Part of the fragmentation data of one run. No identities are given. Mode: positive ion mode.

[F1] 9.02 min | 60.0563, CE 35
# major [> 20 %]
60.0564	59.0611
# moderate [5–20 %]
60.0452
# minor [≤ 5 %]
60.0816

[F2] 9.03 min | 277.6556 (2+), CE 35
# major [> 20 %]
70.0658	127.0867	400.2301	155.0815	329.1931	255.1449
# moderate [5–20 %]
175.1190	249.1454	401.2326	312.1671	383.2033	141.1023	158.0924	140.0820	128.0900
# minor [≤ 5 %]
272.1725	212.1390

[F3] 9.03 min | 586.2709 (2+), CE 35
# major [> 20 %]
187.1078	127.0869	155.0816	244.1292	985.4322
# moderate [5–20 %]
986.4372	900.4174	928.4101	129.1023	760.3202	929.4155	171.0762	188.1110	169.0969	86.0606	727.3553	957.4367	187.0711	255.1087	901.4142	229.1184	115.0868	761.3256	602.2521	226.1181	987.4445	288.1183
# minor [≤ 5 %]
416.1864	84.0814	141.1027	197.1032

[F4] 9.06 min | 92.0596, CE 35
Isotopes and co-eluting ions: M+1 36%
# major [> 20 %]
59.8137	64.5973	62.1363	55.6015	57.6184	57.6167	62.6010	57.6513	92.0597	53.5398	64.5950	55.4885	79.4297	89.2678	67.2073	65.2221	53.5489

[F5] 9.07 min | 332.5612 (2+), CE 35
# major [> 20 %]
123.0555	136.0618
# moderate [5–20 %]
173.0922	84.0813	128.0708	129.1025	97.0288	244.1327	70.0658	348.0703	428.0359	124.0588	232.0827
# minor [≤ 5 %]
223.0636	153.1022	137.0652	106.0291

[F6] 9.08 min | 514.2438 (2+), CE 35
# major [> 20 %]
187.1077	155.0815	127.0867	244.1292
# moderate [5–20 %]
841.3792	616.2706	784.3566	226.1188	129.1024	258.1098	756.3625	188.1112	842.3830	304.8741	115.0868	458.2004	86.0607	226.1549	769.3952	104.1073	84.0811
# minor [≤ 5 %]
186.1239	757.3635	785.3537	110.0716	205.1156

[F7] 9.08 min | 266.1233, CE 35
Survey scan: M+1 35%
# major [> 20 %]
248.1128	230.1025
# moderate [5–20 %]
266.1234	86.0607	98.0605	182.0813	126.0552	109.1240	70.0659	194.0813	116.0711	87.0445	104.0710	249.1165	168.0652	69.9719	212.0919	104.8604
# minor [≤ 5 %]
97.0288	139.1689

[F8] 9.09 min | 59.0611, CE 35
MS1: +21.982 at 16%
# major [> 20 %]
59.0611

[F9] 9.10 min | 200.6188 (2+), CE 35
# major [> 20 %]
90.0555	84.0450	175.1189	70.0659	184.0902	272.1714	155.0814	329.1926	304.8823	129.0658	203.0143	83.0608	127.0864	304.8612	101.0712	203.0253	102.0552
# moderate [5–20 %]
156.0766	70.1210	70.1321	70.1359	158.0919	64.5974	79.5348	70.0920	70.0940	73.2507	70.1647	67.3616	176.1222	273.1746	51.0228	70.1418	209.0168	76.2515	62.2885

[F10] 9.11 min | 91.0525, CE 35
# major [> 20 %]
59.9800	53.6914	53.8054	75.7567	79.5832	62.0999	53.1921	64.9259	85.7452	53.6806	55.6711

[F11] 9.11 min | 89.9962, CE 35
# major [> 20 %]
70.2579	64.8555	76.2699	70.1718	52.4844	67.3921	70.2189	70.1536	70.2305	62.4245	67.4755	60.0119	64.8535	54.2055	67.4282	83.2596	64.7769

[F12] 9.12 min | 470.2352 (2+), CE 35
# major [> 20 %]
70.0658	147.0765	625.3041	197.1031	427.2415	455.2356	171.0765	304.8768	361.6830	86.0605
# moderate [5–20 %]
90.0555	397.2008	169.0972	597.3109	626.3074	129.1024	242.1134	315.1666	141.1021	485.2366	127.0866	214.1296	132.0657	132.0769	470.2361	155.0816	244.1294	793.3951	425.7112	397.7027	188.1029	143.0816	226.1185	411.7152	110.0714	84.0815

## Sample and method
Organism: Bacteroides fragilis
MS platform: Thermo Q-Exactive HF
Study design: Stable isotope-resolved metabolomics of polyamine biosynthesis by gut microbes. Fecal microbes from healthy humans and mice, and single Bacteroides strains, were incubated anaerobically with 13C-labelled inulin. Human and mouse microbiomes are compared.
Method: HILIC-HRMS
Time: 24 h
Treatment: 13C-labelled inulin tracer
Material: microbial cells
Strain: ATCC 25285
Project: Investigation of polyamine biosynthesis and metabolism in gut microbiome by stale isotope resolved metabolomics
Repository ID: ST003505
